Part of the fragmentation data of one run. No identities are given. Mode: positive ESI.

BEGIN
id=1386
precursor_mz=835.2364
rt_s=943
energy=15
# m/z;intensité
355.0696;100
357.0674;90
356.0701;84
281.0511;71
221.0850;69
282.0513;48
283.0500;41
266.9996;37
623.0057;36
343.0176;31
268.9968;29
207.0326;27
341.0153;25
147.0647;25
353.9456;20
327.9620;20
530.5459;16
326.9634;16
END

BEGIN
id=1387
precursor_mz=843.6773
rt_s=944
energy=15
# m/z;intensité
300.6797;100
843.6711;63
575.5012;9
269.1742;7
547.4825;7
601.5150;6
547.4512;5
334.9215;5
575.7834;4
816.6007;4
281.0508;4
300.7516;4
378.3665;4
293.0480;4
576.5043;4
409.2589;4
537.3472;4
537.4890;4
END

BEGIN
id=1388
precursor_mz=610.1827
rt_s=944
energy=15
# m/z;intensité
355.0680;100
266.9991;78
221.0851;57
281.0498;40
356.0674;33
147.0657;29
400.9838;25
222.0828;18
357.0699;18
267.9974;16
326.9672;15
356.0745;13
265.0205;11
282.0562;9
282.0478;8
415.0350;7
268.9938;6
285.0122;6
END

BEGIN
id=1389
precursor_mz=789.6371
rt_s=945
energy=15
# m/z;intensité
789.6367;100
185.8597;81
181.0662;51
521.4512;36
531.0123;33
549.4922;23
519.4366;15
206.1239;13
334.8167;12
311.2934;11
533.4441;11
521.4614;9
547.4734;8
186.0748;7
676.4039;7
237.2453;7
784.6258;7
334.3218;7
END

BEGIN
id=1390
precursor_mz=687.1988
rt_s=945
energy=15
# m/z;intensité
357.8800;100
343.0119;91
431.0854;85
341.0178;75
207.0339;52
221.0844;48
357.0675;39
343.0218;39
344.0123;37
266.9986;36
432.0861;34
282.0523;34
355.0696;31
268.9990;30
342.0144;27
208.0366;23
268.0012;22
148.0671;20
END

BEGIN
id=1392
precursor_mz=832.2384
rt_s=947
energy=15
# m/z;intensité
355.0692;100
281.0504;76
221.0845;47
356.0701;34
266.9997;27
341.0184;23
357.0679;20
282.0512;19
147.0662;18
207.0323;15
832.2365;15
342.0194;11
415.0350;10
266.9943;10
222.0860;10
429.0876;8
326.9669;7
400.9833;7
END

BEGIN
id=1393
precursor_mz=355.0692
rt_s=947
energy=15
# m/z;intensité
266.9982;100
250.9664;63
197.8171;27
341.0192;23
267.9963;19
324.9865;17
326.9686;15
355.0703;14
268.9787;10
222.9367;10
268.9928;9
269.0003;9
252.9606;8
178.9635;8
251.9663;7
251.9721;6
252.9482;5
268.0074;5
END

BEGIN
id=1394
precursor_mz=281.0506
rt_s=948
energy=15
# m/z;intensité
248.9880;100
265.0196;87
281.0507;58
266.9975;48
250.9687;39
266.0189;26
191.0006;25
249.9875;23
207.0329;22
205.0203;20
250.9859;17
201.0424;16
205.0148;15
178.9615;14
242.9442;13
268.9766;12
252.9397;10
133.0156;9
END

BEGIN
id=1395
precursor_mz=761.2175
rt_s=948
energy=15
# m/z;intensité
281.0509;100
283.0480;89
282.0504;62
341.0183;52
343.0126;32
207.0317;32
221.0855;32
342.0166;28
147.0646;26
761.2241;26
284.0492;24
172.1854;22
417.0365;18
355.0679;18
505.1044;18
149.0430;15
266.9997;14
416.0341;14
END

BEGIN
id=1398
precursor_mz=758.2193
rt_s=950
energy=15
# m/z;intensité
281.0507;100
341.0175;44
221.0843;28
282.0503;25
147.0657;23
355.0692;19
415.0348;17
207.0329;15
326.9635;15
342.0161;13
429.0858;12
283.0474;11
266.9984;11
503.1051;11
758.2153;8
343.0159;7
356.0699;7
222.0842;7
END

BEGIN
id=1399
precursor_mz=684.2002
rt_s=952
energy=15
# m/z;intensité
341.0179;100
429.0864;45
221.0840;38
355.0705;36
342.0184;35
207.0318;35
266.9988;27
281.0515;25
430.0869;23
343.0143;18
400.9829;17
147.0661;15
684.1998;13
324.9853;10
356.0689;10
222.0831;8
357.0668;8
431.0905;8
END

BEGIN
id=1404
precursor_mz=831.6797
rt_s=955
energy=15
# m/z;intensité
355.0692;100
281.0507;80
221.0838;49
266.9992;40
356.0699;35
341.0174;35
831.6803;23
282.0510;20
147.0656;18
207.0312;18
357.0677;17
415.0344;13
222.0852;11
400.9841;11
326.9645;10
429.0843;9
342.0183;9
149.0457;8
END

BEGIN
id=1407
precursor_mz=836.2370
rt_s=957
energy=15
# m/z;intensité
563.5009;100
357.0672;99
565.5162;96
358.0666;82
564.5036;67
221.0859;65
356.0727;64
355.0701;61
577.5176;55
283.0461;52
281.0493;43
537.4793;41
282.0527;40
549.4834;38
537.4899;37
268.9933;33
222.0851;32
836.2408;28
END

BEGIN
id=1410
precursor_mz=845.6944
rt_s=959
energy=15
# m/z;intensité
845.6935;100
575.5021;65
400.6712;39
549.4787;34
577.5108;29
536.9694;29
310.9541;29
254.8846;27
577.5243;25
551.4977;21
525.2227;21
187.0162;19
478.6510;19
199.0549;19
676.2385;15
369.9692;14
549.4977;14
547.4752;14
END

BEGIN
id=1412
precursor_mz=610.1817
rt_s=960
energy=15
# m/z;intensité
355.0690;100
266.9992;72
221.0852;55
281.0498;49
147.0655;28
357.0665;23
356.0724;21
282.0521;17
356.0648;17
400.9850;17
207.0316;10
326.9661;9
265.0218;9
283.0497;9
401.9841;8
415.0368;8
268.0017;8
400.9760;7
END

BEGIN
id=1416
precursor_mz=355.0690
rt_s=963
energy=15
# m/z;intensité
266.9997;100
250.9643;45
250.9706;34
268.0005;32
324.9890;20
315.9474;16
355.0684;13
252.9653;12
251.9722;12
268.9795;12
178.9679;10
222.9350;10
134.0191;10
268.9985;10
231.8001;9
251.9620;9
341.0123;8
326.9623;7
END

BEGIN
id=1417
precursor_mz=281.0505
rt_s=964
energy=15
# m/z;intensité
248.9879;100
265.0193;74
250.9680;42
205.0160;32
190.9992;31
281.0520;25
266.9959;24
179.0022;17
249.9907;16
178.9633;15
202.0460;11
192.9803;10
202.0530;8
201.0458;8
266.0219;8
250.9834;8
266.0160;7
192.9852;7
END

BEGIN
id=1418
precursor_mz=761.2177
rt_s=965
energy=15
# m/z;intensité
281.0511;100
283.0485;73
342.0175;38
282.0520;36
343.0177;28
147.0660;27
417.0344;25
341.0179;25
282.0454;19
328.9648;18
221.0843;18
343.0100;18
357.0678;17
761.2069;15
222.0860;15
266.9966;13
207.0319;13
355.0673;12
END

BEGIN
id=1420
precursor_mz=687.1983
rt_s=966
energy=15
# m/z;intensité
343.0158;100
431.0865;66
342.0166;59
341.0183;57
221.0832;45
147.0660;40
344.0144;36
357.0694;32
266.9978;32
223.0846;28
355.0696;27
356.0650;23
326.9819;21
687.1960;18
432.0836;17
283.0516;17
324.9857;17
269.9946;16
END

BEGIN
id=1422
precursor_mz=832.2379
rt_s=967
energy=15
# m/z;intensité
355.0686;100
281.0508;63
221.0846;42
356.0694;29
341.0176;27
266.9989;27
147.0653;20
357.0672;20
282.0509;18
207.0318;17
415.0353;13
832.2410;12
326.9656;11
400.9836;10
429.0872;8
267.9987;7
222.0839;6
283.0484;6
END

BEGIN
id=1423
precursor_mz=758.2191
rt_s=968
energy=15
# m/z;intensité
281.0506;100
341.0177;39
221.0842;28
282.0514;23
147.0661;19
355.0683;17
207.0321;17
415.0369;16
342.0182;15
429.0889;15
326.9645;14
503.1043;11
283.0486;11
266.9982;11
758.2147;9
343.0161;8
149.0444;6
416.0344;6
END

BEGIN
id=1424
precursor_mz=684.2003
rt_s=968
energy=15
# m/z;intensité
341.0172;100
429.0867;40
221.0845;38
207.0321;35
355.0695;31
281.0512;25
266.9986;24
342.0188;24
430.0891;21
147.0660;18
356.0697;17
400.9841;15
343.0146;15
324.9851;14
684.1979;13
222.0849;8
401.9837;7
208.0334;7
END

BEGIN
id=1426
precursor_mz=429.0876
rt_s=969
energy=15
# m/z;intensité
341.0192;100
147.0660;69
324.9859;46
326.9658;38
207.0306;37
342.0150;32
387.4643;30
343.0142;27
149.0437;23
388.0215;17
177.8992;13
150.0438;11
325.9835;11
168.9437;11
325.9899;10
326.9887;10
309.2818;9
429.0870;9
END

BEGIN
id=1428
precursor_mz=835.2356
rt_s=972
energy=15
# m/z;intensité
355.0689;100
357.0675;90
281.0506;71
356.0689;61
565.5145;50
358.0659;44
221.0848;44
282.0510;43
266.9993;37
223.0807;32
343.0139;29
283.0483;28
835.2314;27
563.4959;27
147.0653;26
537.4824;23
386.9651;23
551.5021;21
END

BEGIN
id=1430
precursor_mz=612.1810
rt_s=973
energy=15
# m/z;intensité
356.0689;100
266.9976;83
267.9988;73
355.0694;66
221.0866;65
281.0521;58
357.0703;50
283.0471;46
196.8257;44
268.9963;37
401.9825;34
147.0659;31
283.0547;27
222.0837;26
221.0805;25
357.0590;22
268.9901;19
223.0914;19
END

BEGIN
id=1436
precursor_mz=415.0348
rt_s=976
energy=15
# m/z;intensité
326.9652;100
328.9608;24
327.9653;18
384.9526;13
166.9726;10
400.9797;10
400.9898;9
296.9171;9
167.8184;6
415.0368;6
181.0823;4
326.8354;4
370.9375;4
411.9564;3
167.0069;3
297.9206;3
328.9724;3
198.1169;3
END

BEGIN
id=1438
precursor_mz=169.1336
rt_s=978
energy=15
# m/z;intensité
169.1340;100
167.0769;35
152.1298;34
153.8465;27
END

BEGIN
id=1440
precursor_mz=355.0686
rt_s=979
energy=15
# m/z;intensité
266.9985;100
250.9677;51
267.9968;21
222.9320;10
326.9689;10
324.9813;10
269.0015;10
178.9647;9
251.9640;9
138.0251;8
324.9896;8
355.0711;7
252.9667;7
268.9921;6
137.0460;6
285.0087;5
222.9390;5
252.9473;4
END

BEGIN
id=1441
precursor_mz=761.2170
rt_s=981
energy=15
# m/z;intensité
281.0505;100
282.0504;70
283.0467;62
343.0144;48
341.0176;46
342.0167;38
147.0652;36
221.0846;29
761.2156;28
283.0545;25
207.0320;25
344.0152;25
357.0617;20
328.9641;16
266.9977;16
149.0449;13
326.9676;13
282.0588;13
END

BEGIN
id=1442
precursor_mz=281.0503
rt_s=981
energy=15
# m/z;intensité
248.9876;100
265.0206;75
281.0500;69
266.9997;63
202.0498;52
191.0010;32
201.0476;31
178.9636;30
250.9695;30
205.0167;24
249.9905;22
179.0023;18
266.0161;17
122.9990;15
267.0180;13
268.9785;13
192.9785;12
251.9700;11
END

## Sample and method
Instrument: Waters SYNAPT G2-S
